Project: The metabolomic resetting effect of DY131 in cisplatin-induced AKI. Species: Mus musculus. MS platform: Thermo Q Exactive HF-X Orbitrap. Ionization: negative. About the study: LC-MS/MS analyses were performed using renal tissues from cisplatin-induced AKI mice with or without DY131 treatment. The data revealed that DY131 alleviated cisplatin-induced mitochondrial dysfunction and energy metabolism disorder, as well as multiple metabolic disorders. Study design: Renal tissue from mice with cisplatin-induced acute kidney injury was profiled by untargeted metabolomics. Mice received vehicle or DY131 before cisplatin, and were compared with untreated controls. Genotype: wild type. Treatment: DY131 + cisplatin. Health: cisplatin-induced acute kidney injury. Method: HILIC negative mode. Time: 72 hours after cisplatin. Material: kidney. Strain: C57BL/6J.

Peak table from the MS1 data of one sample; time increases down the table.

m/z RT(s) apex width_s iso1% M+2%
223.019 5 2.0e4 9 - -
298.156 11 3.9e4 22 - -
334.938 12 3.6e4 14 - -
87.044 13 1.3e5 16 - -
242.103 15 2.1e4 19 - -
230.015 15 1.4e4 10 - -
213.185 16 1.8e4 12 - -
241.217 17 2.4e4 13 - -
90.026 17 2.4e4 5 - -
201.024 17 2.0e4 17 - -
257.960 18 2.5e4 7 - -
203.988 18 2.3e4 21 - -
211.082 18 2.2e4 10 - -
221.066 20 3.7e4 6 - -
196.083 20 2.2e4 18 - -
160.039 20 2.0e4 10 - -
118.040 21 3.7e4 12 - -
207.011 23 2.9e4 16 - -
179.037 28 1.4e5 6 - -
87.044 29 1.3e5 9 - -
247.027 32 1.6e5 5 - -
734.476 33 1.8e5 5 - -
130.943 34 2.1e5 5 - -
82.953 34 1.9e5 4 - -
115.920 34 1.4e5 4 - -
96.959 35 2.1e5 40 - -
171.102 35 1.3e5 5 - -
738.507 35 6.2e4 4 - -
121.971 41 1.1e5 18 - -
73.028 42 2.0e5 37 - -
377.236 44 1.8e5 6 - -
182.045 44 1.2e5 6 - -
399.274 44 2.1e5 5 - -
451.089 44 1.4e5 9 - -
375.221 45 2.0e5 8 - -
139.937 46 1.9e5 13 - -
151.060 46 1.4e5 6 - -
476.278 47 2.3e5 10 - -
166.993 47 2.2e5 14 - -
496.247 47 1.9e5 6 - -
155.960 47 1.5e5 15 - -
109.941 47 1.3e5 9 - -
135.044 47 8.6e4 34 - -
138.969 48 1.4e5 91 - -
349.962 48 1.1e5 9 - -
149.985 48 6.4e4 10 - -
163.017 49 1.0e5 5 - -
152.985 49 6.7e4 4 - -
175.017 50 2.3e5 5 - -
188.019 50 1.9e5 5 - -
116.034 50 1.0e5 23 - -
264.000 51 1.4e5 4 - -
131.034 51 6.2e4 9 - -
243.196 51 2.9e4 5 - -
156.990 52 8.4e4 33 - -
239.165 52 7.6e4 5 - -
838.560 52 7.3e4 10 - -
160.910 52 2.7e4 6 - -
72.008 52 2.5e4 7 - -
172.024 53 1.9e5 7 - -
351.963 53 1.3e5 9 - -
826.595 53 1.2e5 12 - -
169.123 53 1.2e5 6 - -
347.963 53 7.8e4 8 - -
179.996 53 4.2e4 8 - -
213.149 54 8.2e4 11 - -
107.043 54 8.0e4 7 - -
824.581 54 7.1e4 9 - -
228.990 54 5.5e4 5 - -
894.617 54 4.2e4 10 - -
133.001 54 3.5e4 9 - -
175.024 54 1.7e5 21 - -
736.521 54 1.5e5 4 - -
192.102 54 5.6e4 5 - -
348.965 54 4.5e4 6 - -
423.238 54 4.3e4 5 - -
204.050 55 1.4e5 7 - -
151.060 55 1.3e5 23 - -
84.008 55 6.8e4 13 - -
167.001 56 1.5e5 4 - -
274.923 56 7.7e4 5 - -
158.008 56 7.6e4 10 - -
272.925 56 5.7e4 5 - -
186.040 56 3.0e4 6 - -
384.257 57 9.4e4 5 - -
802.596 57 6.9e4 11 - -
209.001 57 4.8e4 5 - -
208.013 57 4.2e4 10 - -
109.051 58 1.6e5 15 - -
391.225 58 1.2e5 4 - -
215.165 59 8.8e4 9 - -
216.014 59 5.0e4 14 - -
163.039 60 2.1e5 6 - -
236.105 60 1.3e5 5 - -
279.047 60 1.3e5 4 - -
221.154 60 8.8e4 5 - -
796.520 60 7.9e4 4 - -
194.012 60 6.8e4 8 - -
201.025 60 4.9e4 5 - -
482.120 61 1.4e5 6 - -
736.492 61 1.3e5 8 - -
284.267 61 8.6e4 5 - -
166.050 61 8.4e4 33 - -
176.034 61 6.0e4 18 - -
373.295 61 5.8e4 13 - -
165.055 61 5.3e4 12 - -
164.034 62 2.4e5 8 - -
217.002 62 1.2e5 24 - -
185.117 62 7.7e4 19 - -
714.507 62 6.5e4 5 - -
167.107 62 3.9e4 6 - -
874.596 63 1.8e5 23 58 -
241.180 63 1.7e5 8 - -
267.196 63 1.5e5 5 - -
161.045 63 9.4e4 23 - -
228.051 63 9.1e4 4 - -
156.000 63 8.9e4 30 - -
912.576 63 8.6e4 11 - -
127.002 63 6.8e4 15 - -
234.033 63 4.1e4 14 - -
313.238 63 3.6e4 11 - -
721.503 64 2.3e5 6 - -
342.247 64 1.5e5 8 - -
239.164 64 1.3e5 10 - -
220.046 64 1.3e5 10 - -
719.487 64 1.1e5 5 45 -
229.944 64 7.6e4 9 - -
476.278 64 6.6e4 16 - -
326.278 64 4.8e4 5 - -
792.579 64 1.9e5 16 49 -
888.577 64 1.6e5 22 65 -
221.081 64 4.2e4 7 - -
179.037 65 1.0e5 24 - -
825.581 65 8.2e4 14 - -
202.988 65 7.3e4 4 - -
130.930 65 2.4e4 9 - -
892.608 66 2.4e5 20 55 34
890.589 66 1.8e5 18 61 -
121.971 66 7.5e4 12 - -
144.065 66 5.2e4 8 - -
97.040 67 1.3e5 29 - -
848.582 67 1.2e5 14 - -
158.910 67 4.2e4 14 - -
323.259 67 3.3e4 5 - -
224.911 67 3.2e4 7 - -
123.978 69 2.1e5 47 - -
329.248 69 3.8e4 7 - -
165.040 70 2.7e4 8 - -
94.029 71 4.0e4 14 - -
107.043 71 3.9e4 9 - -
326.187 71 3.8e4 11 - -
869.609 72 1.8e5 23 - -
229.028 72 1.3e5 9 - -
751.545 72 8.5e4 9 - -
827.598 72 6.9e4 14 - -
320.081 72 4.2e4 11 - -
278.987 72 4.1e4 5 - -
158.060 72 3.8e4 11 - -
233.154 72 3.2e4 6 - -
206.048 73 1.4e5 12 - -
222.914 73 8.5e4 24 - -
202.050 73 8.3e4 12 - -
182.012 73 7.0e4 6 - -
247.002 73 5.7e4 6 - -
206.154 73 4.4e4 14 - -
184.024 73 4.1e4 6 - -
160.024 73 2.9e4 7 - -
174.016 73 1.0e5 8 - -
250.144 73 3.9e4 11 - -
236.059 74 2.1e5 10 - -
71.013 74 1.4e5 19 - -
86.024 74 1.1e5 27 - -
220.917 74 9.3e4 15 - -
451.089 74 6.6e4 7 - -
995.566 74 4.1e4 7 - -
183.004 74 2.9e4 6 - -
213.149 75 7.7e4 9 - -
92.024 75 5.5e4 15 - -
980.584 75 3.9e4 10 - -
241.011 75 3.4e4 9 - -
151.050 76 2.3e5 5 - -
211.072 76 1.4e5 5 - -
127.002 76 5.6e4 6 - -
191.019 76 5.3e4 24 - -
144.029 77 6.0e4 5 - -
484.119 77 2.3e4 9 - -
114.001 79 7.7e4 8 - -
215.165 79 7.3e4 13 - -
230.121 79 7.0e4 23 - -
202.995 79 6.4e4 10 - -
213.016 79 5.1e4 6 - -
482.986 79 4.1e4 5 - -
179.996 81 9.8e4 44 - -
422.994 82 1.4e5 4 - -
420.998 82 1.4e5 5 - -
346.944 82 9.0e4 7 - -
127.014 82 5.9e4 7 - -
111.342 83 2.4e5 6 - -
902.603 83 2.3e5 6 66 -
344.946 83 7.0e4 6 - -
